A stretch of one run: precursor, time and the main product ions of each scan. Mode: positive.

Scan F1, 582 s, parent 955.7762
637.186 | 100; 581.133 | 75; 638.189 | 40; 582.135 | 23; 525.084 | 11; 393.012 | 10; 639.190 | 8; 526.087 | 4; 321.180 | 4; 583.141 | 3; 336.960 | 3; 659.157 | 2; 147.089 | 2

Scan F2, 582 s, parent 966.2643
659.162 | 100; 637.185 | 84; 581.132 | 58; 660.166 | 33; 638.188 | 28; 582.139 | 18; 525.085 | 11; 639.194 | 10; 393.009 | 7; 661.170 | 6; 583.138 | 5; 677.168 | 5; 526.083 | 5; 394.019 | 4; 661.253 | 3; 336.959 | 3; 637.987 | 3; 327.169 | 3; 518.985 | 3; 332.183 | 3; 617.149 | 3; 621.715 | 2

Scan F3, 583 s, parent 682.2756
582.170 | 100; 638.227 | 77; 583.175 | 66; 526.118 | 57; 581.169 | 57; 637.219 | 50; 525.111 | 39; 394.040 | 38; 336.982 | 31; 393.035 | 29; 639.227 | 27; 469.061 | 20; 147.098 | 15; 640.233 | 12; 584.180 | 12; 338.982 | 11; 148.103 | 10; 396.051 | 10; 395.040 | 10; 527.119 | 10; 620.489 | 9; 640.120 | 9

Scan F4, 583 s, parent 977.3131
659.204 | 100; 660.204 | 36; 637.226 | 19; 661.209 | 10; 184.048 | 9; 638.225 | 7; 581.166 | 6; 660.287 | 5; 155.090 | 3; 662.219 | 3; 337.068 | 3; 808.482 | 3; 339.206 | 3; 167.014 | 3; 163.130 | 3; 341.208 | 3; 519.297 | 3; 525.110 | 3; 553.651 | 3; 584.178 | 3; 389.865 | 3; 339.074 | 2

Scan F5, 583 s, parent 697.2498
659.202 | 100; 660.207 | 24; 637.222 | 11; 581.168 | 8; 393.034 | 6; 582.172 | 5; 525.106 | 5; 581.238 | 3; 336.980 | 3; 638.229 | 3; 677.213 | 2; 147.098 | 2

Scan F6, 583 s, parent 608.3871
184.051 | 100; 608.387 | 35; 104.095 | 20; 124.985 | 11; 590.377 | 9; 173.000 | 8; 258.074 | 6; 425.344 | 6; 217.010 | 5; 426.352 | 5; 186.053 | 4; 492.353 | 4; 425.404 | 4; 207.188 | 4; 517.008 | 4; 185.054 | 4; 194.176 | 4; 438.332 | 4; 109.087 | 4; 342.395 | 4; 363.771 | 4; 367.385 | 4

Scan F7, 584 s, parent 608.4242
184.061 | 100; 104.101 | 37; 608.419 | 27; 124.993 | 12; 590.419 | 11; 425.370 | 10; 185.065 | 9; 105.102 | 9; 426.382 | 8; 166.051 | 7; 258.093 | 6; 186.975 | 6; 184.096 | 6; 135.041 | 5; 271.132 | 5; 97.976 | 5; 559.434 | 5; 181.017 | 5; 303.982 | 5; 439.367 | 4; 113.122 | 4; 416.045 | 4

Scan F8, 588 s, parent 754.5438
184.066 | 100; 363.275 | 47; 361.258 | 15; 135.110 | 13; 392.278 | 12; 364.277 | 11; 365.282 | 10; 307.283 | 9; 506.334 | 8; 613.528 | 7; 362.260 | 7; 133.099 | 7; 159.115 | 7; 163.143 | 5; 121.096 | 5; 294.308 | 5; 504.332 | 5; 283.003 | 5; 123.036 | 5; 612.508 | 5; 315.185 | 5; 453.220 | 5

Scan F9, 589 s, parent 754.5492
184.068 | 100; 363.279 | 80; 361.263 | 35; 364.279 | 32; 392.279 | 25; 307.285 | 16; 393.278 | 13; 294.305 | 13; 365.288 | 12; 146.976 | 12; 121.102 | 12; 287.113 | 11; 133.098 | 11; 362.263 | 11; 149.127 | 11; 185.075 | 10; 389.299 | 10; 137.131 | 10; 157.096 | 9; 266.275 | 9; 697.451 | 8; 291.258 | 8

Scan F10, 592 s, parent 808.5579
184.069 | 100; 146.978 | 61; 808.558 | 42; 625.498 | 38; 749.487 | 29; 603.517 | 16; 750.492 | 15; 626.500 | 11; 604.522 | 6; 185.070 | 5; 627.503 | 4; 502.312 | 4; 751.496 | 4; 124.997 | 3; 164.986 | 3; 465.222 | 3; 806.530 | 3; 506.345 | 2; 749.619 | 2; 123.116 | 2; 219.165 | 2

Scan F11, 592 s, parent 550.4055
378.398 | 100; 550.406 | 59; 396.406 | 47; 379.399 | 41; 506.347 | 37; 397.414 | 25; 507.354 | 24; 166.092 | 24; 155.005 | 23; 532.395 | 23; 476.376 | 22; 477.377 | 17; 334.153 | 17; 288.942 | 14; 502.324 | 13; 398.423 | 12; 346.131 | 12; 337.152 | 12; 212.038 | 11; 195.130 | 11; 270.037 | 11; 184.068 | 11

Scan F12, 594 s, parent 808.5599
184.069 | 100; 146.978 | 49; 808.560 | 46; 625.497 | 29; 749.491 | 22; 603.516 | 19; 626.502 | 16; 750.492 | 15; 604.522 | 6; 627.503 | 6; 751.493 | 5; 164.991 | 3; 147.979 | 3; 185.068 | 3; 465.226 | 3; 502.313 | 3; 605.519 | 3; 263.229 | 2; 625.598 | 2; 806.554 | 2; 124.996 | 2

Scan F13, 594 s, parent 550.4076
378.401 | 100; 396.410 | 28; 550.410 | 16; 506.347 | 16; 397.413 | 11; 155.008 | 10; 532.397 | 10; 335.170 | 9; 547.414 | 8; 377.341 | 8; 107.049 | 7; 184.071 | 7; 149.095 | 7; 265.276 | 7; 336.963 | 7; 437.189 | 7; 142.996 | 7; 181.127 | 7; 379.402 | 7; 435.921 | 7; 142.019 | 7; 163.012 | 7

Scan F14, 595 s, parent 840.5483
184.069 | 100; 655.548 | 32; 656.555 | 20; 657.563 | 16; 654.536 | 11; 207.991 | 7; 389.308 | 7; 836.574 | 7; 549.170 | 6; 659.572 | 6; 173.012 | 6; 840.553 | 6; 126.052 | 6; 633.566 | 5; 124.998 | 5; 173.091 | 5; 406.323 | 5; 185.073 | 5; 837.587 | 5; 186.075 | 5; 430.221 | 5; 808.559 | 5

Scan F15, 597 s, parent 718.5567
184.068 | 100; 185.073 | 15; 339.276 | 13; 718.547 | 6; 579.522 | 6; 340.279 | 5; 577.522 | 5; 282.277 | 4; 297.120 | 4; 378.316 | 4; 258.027 | 4; 239.240 | 4; 405.003 | 4; 264.268 | 4; 208.172 | 4; 673.295 | 4; 207.127 | 4; 172.987 | 4; 448.781 | 4; 564.094 | 4; 477.864 | 4; 267.265 | 3

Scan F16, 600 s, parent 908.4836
305.971 | 100; 908.486 | 35; 283.012 | 21; 306.973 | 18; 184.070 | 13; 204.082 | 12; 186.068 | 11; 104.106 | 10; 366.132 | 10; 603.510 | 9; 303.976 | 8; 527.689 | 8; 906.465 | 8; 102.088 | 7; 205.083 | 7; 504.345 | 7; 337.277 | 7; 396.210 | 7; 144.060 | 7; 610.562 | 7; 808.567 | 7; 502.316 | 7

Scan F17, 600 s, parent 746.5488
605.533 | 100; 606.536 | 46; 184.068 | 38; 607.541 | 13; 265.245 | 9; 308.285 | 8; 109.097 | 6; 341.295 | 6; 267.261 | 6; 339.278 | 6; 605.610 | 6; 266.250 | 5; 185.071 | 5; 603.520 | 4; 135.114 | 4; 247.235 | 4; 111.114 | 4; 604.517 | 4; 342.298 | 4; 97.101 | 4; 95.084 | 4; 123.115 | 3

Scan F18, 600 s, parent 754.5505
184.068 | 100; 363.279 | 38; 392.282 | 27; 361.264 | 19; 294.304 | 18; 364.287 | 15; 307.289 | 11; 133.098 | 10; 362.266 | 9; 391.298 | 9; 466.317 | 9; 107.084 | 8; 203.168 | 8; 146.977 | 8; 697.459 | 7; 393.283 | 7; 295.307 | 7; 611.520 | 7; 613.538 | 7; 185.070 | 7; 135.111 | 7; 365.282 | 6

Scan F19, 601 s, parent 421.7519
184.069 | 100; 163.013 | 86; 170.991 | 72; 124.996 | 57; 189.003 | 51; 165.017 | 50; 337.159 | 45; 185.008 | 45; 174.984 | 43; 334.159 | 40; 131.080 | 39; 157.011 | 38; 219.039 | 35; 166.061 | 34; 228.933 | 34; 153.019 | 33; 242.001 | 33; 179.005 | 32; 168.998 | 32; 173.024 | 31; 139.001 | 31; 155.998 | 31

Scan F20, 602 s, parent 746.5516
605.536 | 100; 606.538 | 46; 184.069 | 27; 607.540 | 8; 265.246 | 8; 308.288 | 7; 339.282 | 6; 109.099 | 5; 603.521 | 5; 267.262 | 5; 247.243 | 4; 163.143 | 3; 341.298 | 3; 309.290 | 3; 135.114 | 3; 149.128 | 3; 165.162 | 3; 121.099 | 2; 123.114 | 2; 137.132 | 2; 266.247 | 2

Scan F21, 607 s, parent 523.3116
184.068 | 100; 520.297 | 27; 463.294 | 19; 523.308 | 19; 341.298 | 17; 229.143 | 16; 310.979 | 15; 226.923 | 15; 124.999 | 15; 109.024 | 14; 258.916 | 14; 268.187 | 14; 269.938 | 14; 346.068 | 13; 264.831 | 13; 179.154 | 13; 419.998 | 13; 140.962 | 12; 217.033 | 12; 322.994 | 12; 271.013 | 12; 343.024 | 12

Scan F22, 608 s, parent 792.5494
184.070 | 100; 605.537 | 38; 606.540 | 20; 185.072 | 16; 186.074 | 8; 265.247 | 7; 352.277 | 5; 341.297 | 5; 607.544 | 4; 124.997 | 4; 339.282 | 4; 611.455 | 4; 735.435 | 3; 612.452 | 3; 788.591 | 3; 146.978 | 3; 789.596 | 2; 736.436 | 2; 421.263 | 2; 757.533 | 2; 123.114 | 2

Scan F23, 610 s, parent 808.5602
146.978 | 100; 808.560 | 79; 625.499 | 65; 749.487 | 55; 184.069 | 37; 603.518 | 28; 626.503 | 27; 750.492 | 23; 604.520 | 12; 751.494 | 8; 627.504 | 7; 465.225 | 5; 263.230 | 3; 267.260 | 3; 164.987 | 2

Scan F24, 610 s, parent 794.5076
611.447 | 100; 184.069 | 90; 735.435 | 59; 612.450 | 40; 794.508 | 27; 736.438 | 25; 146.978 | 20; 613.456 | 17; 606.536 | 17; 605.533 | 14; 737.446 | 10; 185.071 | 9; 607.535 | 6; 479.203 | 4; 655.544 | 4; 184.102 | 3; 95.084 | 3; 589.466 | 3; 738.463 | 3; 656.551 | 3; 608.545 | 2; 135.111 | 2

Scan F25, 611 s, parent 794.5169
611.455 | 100; 735.444 | 79; 184.071 | 70; 612.460 | 49; 736.450 | 31; 794.517 | 29; 606.543 | 18; 613.463 | 14; 146.979 | 14; 737.452 | 11; 605.540 | 9; 185.076 | 8; 607.547 | 5; 655.553 | 5; 137.130 | 4; 121.101 | 3; 415.207 | 3; 339.291 | 3; 614.471 | 3; 267.265 | 3; 780.539 | 3; 738.452 | 3

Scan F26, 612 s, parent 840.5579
184.070 | 100; 657.493 | 59; 781.483 | 57; 655.549 | 42; 840.563 | 32; 185.077 | 19; 782.488 | 19; 305.974 | 14; 658.502 | 13; 783.498 | 11; 656.562 | 11; 654.542 | 10; 146.979 | 10; 655.460 | 9; 341.302 | 9; 207.989 | 8; 659.493 | 7; 337.211 | 7; 659.583 | 6; 167.038 | 6; 502.340 | 6; 603.522 | 6

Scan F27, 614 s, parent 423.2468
174.986 | 100; 185.010 | 73; 341.193 | 68; 176.985 | 62; 170.993 | 54; 173.009 | 53; 163.013 | 51; 198.999 | 47; 130.999 | 43; 158.994 | 43; 167.038 | 43; 184.989 | 42; 157.015 | 41; 125.001 | 40; 187.027 | 38; 156.977 | 38; 191.001 | 37; 223.097 | 35; 199.025 | 34; 126.965 | 34; 140.995 | 30; 155.000 | 29

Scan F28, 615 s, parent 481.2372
481.240 | 100; 341.296 | 21; 275.071 | 16; 426.171 | 10; 339.285 | 9; 412.068 | 7; 265.052 | 7; 357.201 | 6; 223.075 | 6; 302.152 | 6; 474.933 | 6; 184.064 | 6; 260.935 | 6; 294.206 | 6; 339.166 | 6; 163.076 | 6; 309.112 | 6; 408.850 | 6; 342.300 | 6; 478.402 | 6; 385.293 | 6; 169.916 | 5

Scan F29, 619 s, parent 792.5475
184.070 | 100; 605.536 | 91; 606.540 | 46; 185.073 | 16; 186.075 | 14; 607.542 | 14; 265.248 | 10; 352.277 | 7; 339.280 | 7; 155.010 | 6; 341.298 | 5; 611.450 | 4; 353.278 | 4; 267.260 | 4; 151.148 | 4; 109.098 | 4; 135.114 | 4; 788.590 | 3; 604.525 | 3; 187.078 | 3; 735.446 | 3; 789.590 | 3

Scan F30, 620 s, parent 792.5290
605.523 | 100; 184.065 | 88; 606.526 | 50; 185.068 | 20; 607.528 | 12; 265.240 | 10; 341.290 | 9; 186.070 | 8; 352.270 | 8; 339.273 | 8; 266.243 | 6; 604.511 | 5; 353.275 | 5; 342.293 | 5; 267.257 | 4; 605.593 | 4; 135.112 | 4; 95.082 | 4; 123.110 | 4; 121.096 | 4; 655.537 | 3; 611.433 | 3

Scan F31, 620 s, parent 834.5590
184.066 | 100; 146.976 | 40; 651.504 | 33; 775.492 | 25; 652.497 | 21; 834.564 | 18; 773.484 | 17; 124.995 | 16; 185.069 | 16; 653.430 | 15; 186.070 | 14; 832.540 | 11; 204.080 | 10; 463.187 | 10; 655.469 | 10; 165.109 | 9; 775.414 | 9; 832.654 | 9; 63.967 | 9; 342.195 | 9; 779.454 | 9; 329.166 | 9

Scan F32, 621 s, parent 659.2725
659.273 | 100; 184.058 | 4; 281.987 | 4; 267.248 | 3; 333.994 | 3; 220.160 | 3; 301.116 | 3; 622.384 | 3; 622.201 | 3; 168.046 | 3; 524.119 | 3; 575.065 | 3; 424.959 | 3; 322.025 | 3; 478.343 | 2; 649.871 | 2; 373.168 | 2; 135.079 | 2; 366.007 | 2; 159.104 | 2; 264.254 | 2; 379.255 | 2

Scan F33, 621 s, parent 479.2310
479.231 | 100; 340.264 | 13; 254.948 | 9; 477.227 | 9; 225.975 | 9; 231.056 | 8; 109.099 | 8; 184.054 | 8; 420.235 | 8; 477.380 | 8; 193.077 | 7; 423.334 | 7; 477.315 | 7; 124.076 | 7; 213.922 | 7; 229.921 | 7; 261.878 | 7; 256.938 | 7; 359.906 | 7; 155.021 | 7; 390.211 | 7; 295.128 | 7

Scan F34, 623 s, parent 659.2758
659.276 | 100; 165.018 | 2; 639.302 | 2; 204.078 | 1; 292.077 | 1; 426.466 | 1; 473.350 | 1; 184.062 | 1; 657.699 | 1; 510.922 | 1; 282.700 | 1; 376.224 | 1; 296.839 | 1; 445.347 | 1; 337.152 | 1; 361.293 | 1; 371.187 | 1; 382.205 | 1; 357.055 | 1; 333.142 | 1; 353.133 | 1; 638.301 | 1

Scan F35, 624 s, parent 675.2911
675.289 | 100; 643.270 | 5; 619.227 | 5; 184.064 | 4; 344.137 | 4; 175.111 | 3; 644.271 | 3; 407.201 | 3; 673.712 | 3; 198.020 | 3; 573.504 | 3; 544.013 | 3; 364.257 | 3; 227.102 | 2; 495.209 | 2; 657.289 | 2; 389.168 | 2; 179.102 | 2; 226.058 | 2; 317.873 | 2; 324.982 | 2; 541.980 | 2

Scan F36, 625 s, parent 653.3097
653.308 | 100; 597.248 | 29; 353.173 | 14; 281.120 | 12; 338.182 | 10; 255.065 | 9; 337.173 | 9; 391.093 | 9; 367.191 | 8; 447.146 | 8; 581.219 | 8; 184.065 | 8; 227.074 | 8; 311.127 | 7; 149.039 | 7; 241.056 | 7; 317.954 | 6; 354.175 | 6; 138.055 | 6; 514.385 | 6; 637.315 | 6; 232.141 | 6

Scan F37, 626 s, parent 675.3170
675.315 | 100; 367.202 | 9; 184.076 | 7; 643.290 | 6; 619.253 | 5; 278.849 | 4; 655.326 | 4; 325.192 | 4; 407.200 | 3; 400.246 | 3; 121.101 | 3; 672.335 | 3; 348.107 | 3; 644.322 | 3; 252.260 | 3; 532.372 | 3; 349.202 | 3; 209.070 | 3; 529.660 | 3; 261.968 | 3; 182.031 | 3; 247.050 | 3

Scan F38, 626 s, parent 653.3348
653.334 | 100; 597.269 | 14; 184.074 | 14; 367.204 | 12; 149.043 | 7; 598.277 | 7; 637.346 | 7; 281.129 | 6; 280.135 | 6; 434.273 | 6; 218.113 | 6; 354.197 | 6; 381.466 | 6; 239.134 | 6; 149.132 | 6; 120.966 | 6; 241.263 | 6; 255.079 | 6; 189.164 | 6; 349.329 | 6; 95.082 | 5; 179.101 | 5

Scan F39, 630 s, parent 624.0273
622.022 | 100; 540.000 | 12; 477.984 | 5; 558.008 | 4; 475.988 | 3; 393.966 | 3; 331.950 | 3; 415.968 | 3; 624.025 | 3; 455.981 | 2; 541.000 | 2; 413.971 | 2

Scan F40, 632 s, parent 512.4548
512.455 | 100; 453.380 | 30; 144.101 | 26; 510.353 | 20; 341.335 | 16; 213.123 | 14; 224.918 | 14; 408.857 | 14; 113.002 | 14; 123.036 | 14; 199.023 | 14; 196.092 | 14; 241.094 | 14; 509.348 | 14; 282.209 | 13; 132.992 | 12; 157.010 | 12; 211.125 | 12; 313.273 | 12; 186.075 | 11; 204.077 | 11; 227.040 | 11

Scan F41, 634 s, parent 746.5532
605.537 | 100; 184.070 | 54; 606.539 | 39; 607.541 | 13; 265.246 | 10; 308.286 | 7; 341.295 | 6; 339.282 | 4; 267.261 | 4; 310.301 | 3; 97.101 | 3; 109.099 | 3; 95.084 | 3; 137.130 | 3; 111.116 | 3; 121.099 | 3; 124.997 | 3; 149.129 | 2; 135.116 | 2; 151.146 | 2; 268.263 | 2; 123.114 | 2

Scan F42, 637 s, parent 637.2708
637.271 | 100; 449.125 | 30; 581.211 | 14; 582.211 | 9; 450.127 | 9; 215.133 | 8; 393.063 | 6; 271.188 | 6; 159.071 | 4; 184.061 | 4; 295.088 | 4; 449.188 | 4; 251.165 | 4; 91.049 | 3; 191.128 | 3; 376.073 | 3; 184.978 | 3; 308.117 | 3; 226.031 | 3; 231.131 | 3; 109.093 | 3; 525.158 | 3

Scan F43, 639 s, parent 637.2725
637.271 | 100; 449.127 | 30; 581.215 | 13; 184.062 | 8; 450.129 | 7; 271.187 | 7; 582.210 | 7; 215.133 | 6; 147.109 | 6; 121.094 | 5; 369.162 | 5; 133.097 | 4; 339.153 | 4; 239.034 | 4; 295.091 | 3; 525.164 | 3; 141.062 | 3; 209.103 | 3; 337.010 | 3; 287.129 | 3; 382.286 | 3; 224.043 | 3

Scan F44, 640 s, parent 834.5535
184.065 | 100; 146.974 | 36; 651.501 | 23; 834.557 | 19; 775.479 | 18; 773.472 | 10; 652.503 | 10; 185.065 | 9; 776.490 | 8; 649.493 | 8; 105.066 | 8; 135.069 | 6; 266.242 | 6; 630.511 | 6; 832.529 | 6; 778.573 | 6; 463.202 | 5; 263.223 | 5; 465.220 | 5; 97.099 | 5; 184.104 | 5; 653.510 | 5

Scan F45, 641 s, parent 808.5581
184.068 | 100; 808.555 | 30; 146.978 | 24; 625.496 | 16; 749.484 | 15; 626.502 | 10; 603.514 | 10; 750.487 | 5; 604.518 | 3; 124.995 | 3; 147.980 | 3; 185.071 | 2; 605.527 | 2; 627.502 | 2; 465.221 | 2

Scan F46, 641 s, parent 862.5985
264.261 | 100; 520.491 | 43; 184.068 | 22; 521.500 | 19; 282.269 | 17; 502.484 | 11; 265.263 | 11; 603.517 | 9; 605.530 | 8; 252.260 | 6; 844.588 | 6; 204.077 | 6; 144.069 | 5; 135.112 | 4; 504.490 | 4; 283.277 | 4; 503.486 | 4; 313.721 | 4; 845.597 | 4; 606.534 | 4; 351.156 | 3; 283.993 | 3

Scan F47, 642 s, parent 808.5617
184.069 | 100; 146.979 | 31; 808.561 | 15; 625.499 | 15; 749.490 | 13; 626.502 | 7; 750.490 | 6; 603.515 | 6; 185.073 | 4; 124.997 | 3; 207.996 | 3; 604.523 | 3; 164.989 | 2; 98.984 | 2

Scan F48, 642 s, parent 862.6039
264.263 | 100; 520.494 | 50; 521.497 | 22; 252.261 | 14; 184.069 | 14; 502.481 | 13; 605.533 | 13; 265.265 | 13; 282.273 | 12; 844.593 | 12; 604.520 | 10; 283.279 | 9; 490.476 | 8; 522.501 | 7; 185.074 | 6; 845.599 | 5; 256.256 | 5; 504.489 | 5; 266.266 | 4; 121.097 | 4; 247.234 | 4; 503.489 | 4

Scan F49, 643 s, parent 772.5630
184.069 | 100; 631.549 | 35; 632.554 | 14; 185.069 | 9; 194.998 | 8; 629.536 | 7; 125.000 | 7; 121.098 | 6; 339.284 | 5; 135.115 | 4; 633.562 | 4; 113.096 | 4; 265.246 | 4; 293.271 | 4; 109.102 | 4; 770.572 | 4; 342.295 | 3; 95.090 | 3; 105.071 | 3; 726.496 | 3; 772.569 | 3; 659.251 | 3

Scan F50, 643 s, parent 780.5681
184.069 | 100; 389.295 | 30; 146.978 | 27; 390.298 | 17; 599.483 | 14; 723.475 | 13; 639.558 | 11; 392.281 | 11; 724.465 | 7; 391.306 | 6; 640.556 | 6; 121.101 | 6; 721.447 | 6; 387.273 | 6; 307.292 | 5; 597.469 | 5; 295.316 | 5; 577.502 | 5; 578.513 | 5; 178.125 | 5; 362.267 | 5; 135.111 | 5

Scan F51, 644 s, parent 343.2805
184.070 | 100; 264.263 | 57; 124.997 | 26; 143.007 | 12; 256.254 | 12; 237.027 | 11; 271.165 | 11; 280.111 | 11; 121.100 | 11; 211.196 | 11; 109.097 | 10; 166.063 | 10; 251.913 | 9; 301.293 | 9; 220.872 | 9; 185.071 | 9; 245.879 | 9; 125.120 | 8; 243.135 | 8; 186.951 | 8; 249.894 | 8; 104.107 | 8

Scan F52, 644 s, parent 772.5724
184.071 | 100; 631.553 | 27; 629.539 | 14; 632.557 | 11; 185.074 | 6; 633.567 | 6; 146.979 | 5; 339.283 | 4; 121.098 | 4; 124.996 | 4; 630.545 | 4; 711.518 | 4; 455.125 | 4; 661.300 | 3; 606.549 | 3; 605.546 | 3; 265.248 | 3; 634.582 | 3; 628.532 | 3; 195.000 | 3; 495.221 | 3; 152.148 | 3

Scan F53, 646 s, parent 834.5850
184.071 | 100; 834.584 | 58; 146.980 | 53; 651.523 | 39; 775.513 | 33; 629.541 | 20; 776.517 | 14; 605.543 | 12; 630.540 | 11; 652.528 | 10; 777.522 | 9; 123.113 | 9; 161.128 | 8; 747.478 | 8; 773.499 | 8; 779.474 | 7; 293.279 | 7; 774.569 | 6; 621.203 | 6; 649.508 | 6; 186.074 | 6; 756.545 | 6

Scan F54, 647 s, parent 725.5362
542.476 | 100; 666.465 | 79; 667.465 | 47; 184.068 | 38; 725.540 | 34; 543.476 | 33; 146.979 | 29; 339.280 | 13; 337.262 | 12; 542.551 | 11; 186.072 | 9; 294.312 | 8; 542.594 | 8; 135.114 | 7; 520.491 | 6; 668.472 | 6; 666.560 | 6; 504.486 | 5; 544.481 | 5; 521.489 | 5; 722.567 | 5; 721.154 | 5

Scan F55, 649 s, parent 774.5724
184.069 | 100; 631.549 | 24; 632.553 | 13; 185.071 | 8; 264.266 | 7; 774.578 | 6; 635.562 | 4; 104.107 | 3; 121.096 | 3; 124.996 | 3; 186.073 | 3; 265.245 | 3; 633.562 | 3; 265.268 | 2; 336.313 | 2; 630.527 | 2; 591.523 | 2; 605.536 | 2; 634.584 | 2; 504.323 | 2; 126.052 | 2; 293.283 | 2

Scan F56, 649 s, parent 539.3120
539.314 | 100; 184.068 | 12; 536.611 | 7; 144.104 | 7; 321.051 | 7; 337.194 | 6; 338.208 | 6; 389.756 | 6; 407.249 | 6; 215.098 | 6; 410.353 | 6; 331.821 | 6; 255.134 | 6; 131.085 | 6; 156.088 | 6; 159.976 | 6; 195.022 | 6; 342.224 | 6; 282.139 | 6; 296.186 | 6; 164.110 | 5; 254.127 | 5

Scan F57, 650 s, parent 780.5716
184.070 | 100; 389.297 | 32; 146.979 | 26; 390.299 | 12; 600.494 | 8; 599.492 | 8; 639.557 | 7; 185.074 | 7; 392.286 | 7; 577.510 | 6; 393.293 | 6; 723.486 | 6; 294.314 | 5; 124.998 | 5; 247.251 | 4; 391.301 | 4; 254.968 | 4; 121.102 | 4; 147.078 | 4; 295.240 | 4; 186.070 | 4; 605.532 | 3

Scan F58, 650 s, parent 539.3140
539.314 | 100; 184.070 | 44; 247.126 | 26; 245.881 | 20; 320.194 | 19; 104.107 | 18; 537.617 | 18; 150.119 | 17; 221.146 | 17; 258.002 | 17; 289.114 | 17; 506.346 | 17; 319.175 | 17; 135.116 | 17; 266.990 | 17; 245.809 | 16; 187.025 | 16; 251.126 | 16; 227.056 | 15; 381.253 | 15; 461.347 | 14; 186.073 | 14

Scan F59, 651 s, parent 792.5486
605.538 | 100; 184.070 | 55; 606.542 | 52; 607.545 | 12; 267.260 | 10; 352.276 | 10; 339.281 | 9; 265.246 | 7; 185.073 | 5; 341.296 | 5; 186.074 | 5; 111.116 | 4; 135.114 | 4; 608.548 | 4; 353.281 | 4; 95.084 | 3; 340.286 | 3; 247.239 | 3; 789.596 | 3; 354.293 | 3; 123.112 | 3; 421.266 | 3

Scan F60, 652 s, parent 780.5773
184.072 | 100; 389.302 | 35; 146.980 | 24; 390.300 | 11; 392.288 | 7; 185.074 | 6; 307.293 | 5; 294.314 | 5; 577.515 | 5; 600.496 | 5; 133.106 | 5; 639.560 | 4; 597.483 | 4; 111.117 | 4; 391.307 | 4; 308.291 | 4; 264.267 | 4; 394.295 | 4; 393.291 | 3; 605.540 | 3; 724.477 | 3; 387.281 | 3

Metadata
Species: Homo sapiens
Instrument: maXis
Method: organic extract, maXis
Material: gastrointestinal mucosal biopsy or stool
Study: Human dataset
